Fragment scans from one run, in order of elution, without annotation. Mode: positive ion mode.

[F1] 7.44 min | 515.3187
major (>20%): 515.3182. minor (<20%): 217.0698.

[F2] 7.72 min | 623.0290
major (>20%): 351.9796 393.9706 455.9812 477.9807 540.0076 623.0288.

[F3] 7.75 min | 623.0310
major (>20%): 247.9939 331.9525 351.9621 393.9667 415.9720 475.9925 477.9918 540.0063 623.0270. minor (<20%): 290.9249 292.9333 413.9732 455.9974 558.0135.

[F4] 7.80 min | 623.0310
major (>20%): 125.9905 204.9731 329.9552 351.9567 353.9615 411.9879 413.9755 457.9749 475.9897 477.9915 540.0061 623.0309.

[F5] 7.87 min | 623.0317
major (>20%): 477.9900 540.0058 558.0070 621.4281 623.0308. minor (<20%): 457.9935 496.0151.

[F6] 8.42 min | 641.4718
major (>20%): 343.2217 344.2248. minor (<20%): 321.2340 322.2498 345.2403 346.2744.

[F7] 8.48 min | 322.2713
major (>20%): 322.2705. minor (<20%): 321.2415 321.3241 322.3297.

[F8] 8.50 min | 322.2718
major (>20%): 322.2713. minor (<20%): 321.2395.

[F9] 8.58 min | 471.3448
major (>20%): 471.3447. minor (<20%): 145.0981.

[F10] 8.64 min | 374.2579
major (>20%): 245.2268 263.2366 337.2719 338.2746 355.2815. minor (<20%): 97.0630 109.1021 112.0260 123.1180 149.1363 153.1317 165.1623 177.1594 246.2296 264.2392 281.2461 297.2762 339.2794.

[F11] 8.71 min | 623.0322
major (>20%): 174.0571 447.3843 475.9866 477.9951 558.0229 623.0269.

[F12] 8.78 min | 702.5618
major (>20%): 348.2855 349.2911 377.2663. minor (<20%): 313.2732 350.2890 378.2660 379.2743.

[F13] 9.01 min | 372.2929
major (>20%): 240.2682 372.2920. minor (<20%): 241.2703 280.2950 292.2973 326.2880 338.3066 355.2771 357.1851.

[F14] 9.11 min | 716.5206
major (>20%): 306.2794 307.2802. minor (<20%): 282.2811 308.2902 309.2928 313.2701 403.2832 615.4201.

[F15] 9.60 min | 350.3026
major (>20%): 350.3029.

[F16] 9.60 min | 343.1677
major (>20%): 227.0847 297.1643 343.1692. minor (<20%): 149.0014 159.0219 163.0171 173.0373 175.0373 187.0544 205.0278 229.0832 235.0667 298.1649 299.1623 325.1561 341.2289.

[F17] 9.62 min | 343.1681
major (>20%): 297.1634 343.1680. minor (<20%): 159.0237 165.0129 173.0395 187.0541 189.0537 201.0740 213.0723 227.0836 229.0971 230.1048 231.1015 286.3108 299.1606 325.1552 327.1600.

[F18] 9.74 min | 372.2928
major (>20%): 240.2687 372.2935. minor (<20%): 147.1168 149.1318 241.2711.

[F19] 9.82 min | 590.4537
major (>20%): 310.3051 460.2257 492.2516 533.2563 534.2580 590.4559. minor (<20%): 104.1065 184.0723 335.2582 431.1900 433.2451 434.2484 447.2188 461.2329 462.2321 464.2142 477.2274 505.2123 506.2295 564.2345.

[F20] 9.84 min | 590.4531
major (>20%): 460.2259 533.2536. minor (<20%): 104.1125 125.0018 138.0585 184.0744 237.1486 431.1699 433.2391 434.2384 447.2219 461.2295 462.2354 473.2313 476.2492 477.2737 487.2506 491.2430 492.2571 493.2575 505.2220 506.2253 506.2744 534.2594 564.2388 565.2834 590.4531.

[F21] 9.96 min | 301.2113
major (>20%): 240.2388 257.2452 258.2515 301.2101. minor (<20%): 188.1716 239.2402 259.2542 275.2519 276.2591 277.2636 299.2964.

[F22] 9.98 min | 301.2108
major (>20%): 258.2502 301.2094. minor (<20%): 117.0874 124.1204 173.1527 239.2369 240.2384 257.2460 258.2960 259.2522 260.2605 275.2557 276.2579 277.2670 299.1422.

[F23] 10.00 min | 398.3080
major (>20%): 266.2822 398.3088. minor (<20%): 115.0217 123.1190 147.1194 162.9688 175.1181 176.9883 177.9849 267.2851 298.2639 306.3143 314.1743 321.3348 351.1814 352.3155 355.1820 367.2068 368.1958 369.1936 373.1988 396.2708.

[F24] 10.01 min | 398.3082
major (>20%): 266.2828 398.3092. minor (<20%): 95.0834 115.0188 135.1099 189.0084 267.2867 318.3204 320.3286 325.2894 350.1917 352.3012 353.3282 364.3181 369.2153.

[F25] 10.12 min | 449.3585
major (>20%): 449.3602. minor (<20%): 140.0634.

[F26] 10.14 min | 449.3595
major (>20%): 449.3592.

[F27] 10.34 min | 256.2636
major (>20%): 256.2641. minor (<20%): 238.2531.

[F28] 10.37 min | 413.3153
major (>20%): 413.3163. minor (<20%): 105.0387 151.0739 185.0724 186.0794 202.0722 203.0812 213.1032 241.1319 385.3203 386.3237 394.4051 395.3085.

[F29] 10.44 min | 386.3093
major (>20%): 254.2833 386.3098. minor (<20%): 118.0843 241.1797 255.2870 312.2947 338.3390 367.3372.

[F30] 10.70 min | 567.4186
major (>20%): 264.2690 265.2710 282.2787 546.5212 547.5278. minor (<20%): 105.0655 119.0868 121.0993 158.1063 165.0898 175.1527 181.1024 184.1659 221.1559 252.2700 253.2720 262.2523 266.2747 283.2813 284.2823 297.2764 425.4037 516.5209 528.5085 529.5123 548.5364 567.4192.

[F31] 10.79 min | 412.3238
major (>20%): 280.3011 412.3235. minor (<20%): 95.0856 109.1028 121.1022 123.1155 133.0310 281.2979 378.3369 396.4169 397.4209.

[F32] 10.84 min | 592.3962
major (>20%): 151.0745 191.1040 416.3629 417.3704. minor (<20%): 133.1007 150.0662 152.0804 175.0742 192.1100 217.0859 236.2350 247.0970 279.2332 310.3094 313.2763 317.2415 339.2845 418.3691 441.3719 461.3670 557.3796 558.3834 589.4280 590.4668.

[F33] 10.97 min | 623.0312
major (>20%): 247.9306 257.2266 267.9376 329.9552 331.9540 373.9620 393.9705 411.9842 415.9719 457.9869 475.9911 477.9883 540.0093 541.0095 558.0164 621.4159 623.0303.

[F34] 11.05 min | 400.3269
major (>20%): 268.3005 400.3264. minor (<20%): 115.0203 116.0695 269.3036 270.3066 280.3005 300.2704 308.3316 309.3368 320.3310 322.3458 326.3042 337.2909 354.3188 355.3206 366.3379 383.3012.

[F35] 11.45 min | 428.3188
major (>20%): 296.2928 428.3187. minor (<20%): 133.0989 155.0797 159.1176 160.1164 161.1324 163.1517 175.1102 188.1169 227.1741 278.2845 308.2966 309.2975 354.2989 355.3059 410.3145 411.3595 412.3772 426.3508.

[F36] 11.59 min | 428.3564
major (>20%): 296.3311 428.3557. minor (<20%): 98.0580 115.0212 116.0726 297.3350 308.3293 331.3324 337.3663 348.3625 350.3755 351.3762 354.3354 355.3359 366.3741 382.3538 383.3654 426.3865.

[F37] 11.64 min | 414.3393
major (>20%): 282.3151 414.3392. minor (<20%): 147.0433 165.0569 283.3173 284.3032 322.3515.

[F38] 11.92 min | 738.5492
major (>20%): 738.5500. minor (<20%): 184.0751 429.3724 484.3249 485.3265 735.5421 736.4397.

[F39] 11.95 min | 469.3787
major (>20%): 466.5343 467.5371 469.3781. minor (<20%): 183.1479 185.0756 203.0812 441.3794 451.3685 466.3820.

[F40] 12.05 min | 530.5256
major (>20%): 229.2184 528.4996.

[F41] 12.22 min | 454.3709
major (>20%): 322.3472 454.3709. minor (<20%): 109.1043 115.0215 116.0697 323.3497 324.3542 374.3720 375.3896 376.3889 380.3537 408.3588 419.3808.

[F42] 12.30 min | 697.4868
major (>20%): 697.4859. minor (<20%): 165.0929 243.0818 264.2758 441.2423 469.2714 470.2731 497.3114 553.5395 693.5593.

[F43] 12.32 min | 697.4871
major (>20%): 697.4858. minor (<20%): 129.0572 185.0397 200.1256 233.1680 239.2373 243.0791 257.2157 287.1838 313.2781 314.2797 315.2860 419.2676 441.2472 442.2520 469.2783 497.3052 552.5354 553.5349 554.5366.

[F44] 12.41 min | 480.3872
major (>20%): 348.3610 480.3872. minor (<20%): 95.0826 110.1034 115.0261 282.2806 349.3636.

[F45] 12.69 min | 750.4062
major (>20%): 709.3801 710.3816 711.3793. minor (<20%): 263.2330 321.2329 397.2607 693.3544 712.3824 713.3634 747.4785.

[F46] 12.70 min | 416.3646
major (>20%): 151.0739 191.1051 416.3628. minor (<20%): 122.0733 123.0818 137.0617 150.0670 152.0777 177.0880 205.1235 268.3029 414.3405.

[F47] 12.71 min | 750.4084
major (>20%): 709.3811 710.3836 711.3801 712.3770. minor (<20%): 653.3117 693.3543 694.3425 709.4822 713.3902 747.4885 750.4053.

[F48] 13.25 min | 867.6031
major (>20%): 149.0966 283.2614 557.4165 867.5999. minor (<20%): 133.0838 165.0941 203.1229 239.2342 247.1342 249.1111 273.1052 284.2675 289.1520 293.1409 377.2177 378.2189 421.2460 513.3930 514.3868 864.6161 865.1169 865.6071.

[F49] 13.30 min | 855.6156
major (>20%): 515.3176 855.6149. minor (<20%): 115.0721 283.2666 309.2766 313.2727 314.2751 331.2914 516.3223 851.5348 852.5229 853.5586.

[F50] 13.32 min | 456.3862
major (>20%): 324.3622 456.3873. minor (<20%): 325.3633 454.4976.

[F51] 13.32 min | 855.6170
major (>20%): 515.3184 855.6151. minor (<20%): 240.2385 283.2664 313.2693 314.2745 331.2880 332.2845 516.3210 517.3189 763.5577 764.5739 852.5374 853.5353.

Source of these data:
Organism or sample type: Homo sapiens
Mass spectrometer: maXis
Study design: Fecal samples from people with cystic fibrosis were profiled by LC-MS for GNPS analysis.
Sample: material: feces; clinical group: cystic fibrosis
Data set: CF Fecal study
Tags: cystic fibrosis, fecal
